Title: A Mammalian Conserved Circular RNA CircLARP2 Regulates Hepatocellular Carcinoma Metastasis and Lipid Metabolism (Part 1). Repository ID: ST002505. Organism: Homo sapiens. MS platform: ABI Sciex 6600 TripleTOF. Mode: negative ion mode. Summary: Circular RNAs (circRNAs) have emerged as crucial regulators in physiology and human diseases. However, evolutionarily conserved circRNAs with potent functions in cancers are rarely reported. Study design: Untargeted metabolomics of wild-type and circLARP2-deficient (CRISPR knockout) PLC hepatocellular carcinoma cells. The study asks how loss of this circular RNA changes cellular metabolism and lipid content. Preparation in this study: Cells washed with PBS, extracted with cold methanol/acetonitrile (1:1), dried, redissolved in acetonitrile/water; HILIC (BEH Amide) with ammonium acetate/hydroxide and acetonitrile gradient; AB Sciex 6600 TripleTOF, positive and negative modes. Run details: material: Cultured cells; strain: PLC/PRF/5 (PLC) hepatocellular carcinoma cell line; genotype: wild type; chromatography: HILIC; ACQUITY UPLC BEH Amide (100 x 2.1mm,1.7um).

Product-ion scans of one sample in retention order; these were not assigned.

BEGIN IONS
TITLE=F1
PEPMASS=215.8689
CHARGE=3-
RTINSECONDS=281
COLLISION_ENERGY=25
79.536 69
90.079 78
91.420 73
124.151 75
125.873 852
128.227 74
157.863 999
205.333 89
628.908 76
END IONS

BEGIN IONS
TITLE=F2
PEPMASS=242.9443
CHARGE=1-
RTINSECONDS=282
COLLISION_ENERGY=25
146.961 266
174.956 999
END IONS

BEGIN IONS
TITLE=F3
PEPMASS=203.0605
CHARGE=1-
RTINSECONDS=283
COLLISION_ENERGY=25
114.938 74
118.966 95
146.961 21
156.999 64
158.998 40
161.013 999
175.066 24
184.950 23
201.045 23
203.060 227
END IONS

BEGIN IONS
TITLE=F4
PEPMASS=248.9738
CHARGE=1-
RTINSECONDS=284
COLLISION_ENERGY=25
112.985 999
180.912 130
180.924 90
180.973 29
248.974 817
END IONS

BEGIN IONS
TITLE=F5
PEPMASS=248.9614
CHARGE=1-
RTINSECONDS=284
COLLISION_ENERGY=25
112.985 999
180.912 146
180.924 72
180.972 27
END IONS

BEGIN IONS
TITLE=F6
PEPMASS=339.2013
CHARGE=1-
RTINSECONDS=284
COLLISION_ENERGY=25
78.942 60
114.939 73
158.929 80
288.904 81
330.719 60
339.201 999
END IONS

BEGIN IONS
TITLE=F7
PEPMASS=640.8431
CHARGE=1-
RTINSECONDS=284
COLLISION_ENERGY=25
130.049 545
174.956 999
216.110 673
216.130 622
311.797 597
536.313 639
END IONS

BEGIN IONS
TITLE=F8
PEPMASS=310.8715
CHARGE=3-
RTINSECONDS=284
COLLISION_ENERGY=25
146.961 39
174.956 999
242.944 91
282.879 21
310.875 26
END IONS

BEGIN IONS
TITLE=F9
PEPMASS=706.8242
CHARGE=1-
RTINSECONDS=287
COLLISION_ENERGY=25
112.985 310
137.043 172
174.956 391
302.816 173
304.916 999
434.875 969
494.022 234
END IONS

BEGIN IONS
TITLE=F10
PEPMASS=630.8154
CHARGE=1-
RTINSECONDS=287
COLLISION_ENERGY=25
117.977 976
157.841 999
188.313 981
464.064 902
END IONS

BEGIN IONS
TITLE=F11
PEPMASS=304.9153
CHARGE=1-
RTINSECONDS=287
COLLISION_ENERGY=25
146.961 170
174.956 999
304.915 32
END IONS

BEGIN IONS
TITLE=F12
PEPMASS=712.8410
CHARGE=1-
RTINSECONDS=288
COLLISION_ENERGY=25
112.985 119
174.956 134
214.071 159
260.938 71
304.915 999
347.390 74
372.906 208
END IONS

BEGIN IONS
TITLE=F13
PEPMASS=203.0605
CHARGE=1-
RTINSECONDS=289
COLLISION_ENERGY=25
114.938 75
115.920 26
118.966 109
156.999 79
158.998 44
161.013 999
201.045 27
203.060 235
END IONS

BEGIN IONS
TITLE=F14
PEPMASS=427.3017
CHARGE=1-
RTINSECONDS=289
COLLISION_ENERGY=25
84.904 127
112.985 144
154.899 154
213.903 546
291.884 152
301.942 189
341.383 168
349.324 734
393.316 999
END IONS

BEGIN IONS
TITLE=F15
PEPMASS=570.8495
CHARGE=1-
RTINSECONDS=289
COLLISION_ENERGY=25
174.956 354
185.146 77
207.043 78
215.037 159
304.915 999
391.433 95
434.875 364
END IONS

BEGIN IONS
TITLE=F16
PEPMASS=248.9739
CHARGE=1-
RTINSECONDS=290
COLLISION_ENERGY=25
112.985 999
180.912 114
180.923 87
180.972 35
248.974 875
END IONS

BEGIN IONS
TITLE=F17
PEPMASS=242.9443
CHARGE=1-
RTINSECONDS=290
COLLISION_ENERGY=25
146.961 260
174.956 999
END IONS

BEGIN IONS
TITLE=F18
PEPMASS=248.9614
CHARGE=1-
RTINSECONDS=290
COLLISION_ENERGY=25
112.985 999
180.912 161
180.924 65
180.972 28
213.845 21
END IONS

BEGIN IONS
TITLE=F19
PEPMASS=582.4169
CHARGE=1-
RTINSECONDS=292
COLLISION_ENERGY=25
174.956 809
242.944 999
310.867 139
310.932 197
378.859 180
522.397 470
END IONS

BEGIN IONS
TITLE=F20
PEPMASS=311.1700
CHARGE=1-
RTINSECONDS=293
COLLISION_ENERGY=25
146.961 90
174.956 999
242.944 41
282.880 30
311.170 55
END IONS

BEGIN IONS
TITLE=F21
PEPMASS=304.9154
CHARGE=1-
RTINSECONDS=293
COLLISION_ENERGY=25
146.961 166
174.956 999
304.914 36
END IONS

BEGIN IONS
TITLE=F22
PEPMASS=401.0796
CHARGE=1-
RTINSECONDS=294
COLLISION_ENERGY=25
75.105 117
78.058 98
112.985 999
180.973 139
248.910 298
264.876 202
264.939 148
313.099 173
331.112 401
357.091 358
END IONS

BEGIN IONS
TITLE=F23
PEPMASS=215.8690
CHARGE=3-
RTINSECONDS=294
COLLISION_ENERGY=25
96.168 73
112.703 89
125.873 924
147.672 89
157.863 999
215.871 90
225.773 90
END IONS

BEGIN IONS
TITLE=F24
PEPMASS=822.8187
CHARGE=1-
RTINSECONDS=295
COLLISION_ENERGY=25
112.986 999
133.924 603
175.138 498
264.753 581
278.917 847
282.119 582
END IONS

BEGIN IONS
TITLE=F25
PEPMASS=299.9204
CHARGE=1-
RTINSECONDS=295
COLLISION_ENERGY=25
82.097 296
109.007 313
187.942 999
220.127 299
231.932 433
END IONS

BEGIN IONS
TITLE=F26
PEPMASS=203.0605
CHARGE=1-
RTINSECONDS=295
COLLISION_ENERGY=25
114.938 72
118.966 81
156.957 22
156.999 99
158.998 48
161.013 999
175.065 27
184.950 20
203.061 219
END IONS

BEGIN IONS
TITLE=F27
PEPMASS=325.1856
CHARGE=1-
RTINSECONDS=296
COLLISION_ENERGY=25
126.903 60
146.960 43
174.956 131
188.949 88
189.008 323
189.931 55
248.267 46
279.859 60
325.185 999
END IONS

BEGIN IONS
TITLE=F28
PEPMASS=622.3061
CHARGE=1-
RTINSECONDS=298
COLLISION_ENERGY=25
82.931 56
223.966 63
280.036 71
288.941 70
296.214 53
304.915 118
492.348 259
622.306 999
END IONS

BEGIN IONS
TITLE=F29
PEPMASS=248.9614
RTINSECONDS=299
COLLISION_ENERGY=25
112.985 999
180.912 140
180.924 73
180.973 28
END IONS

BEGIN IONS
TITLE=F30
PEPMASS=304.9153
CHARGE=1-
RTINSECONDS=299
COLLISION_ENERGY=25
146.961 176
174.956 999
304.915 37
END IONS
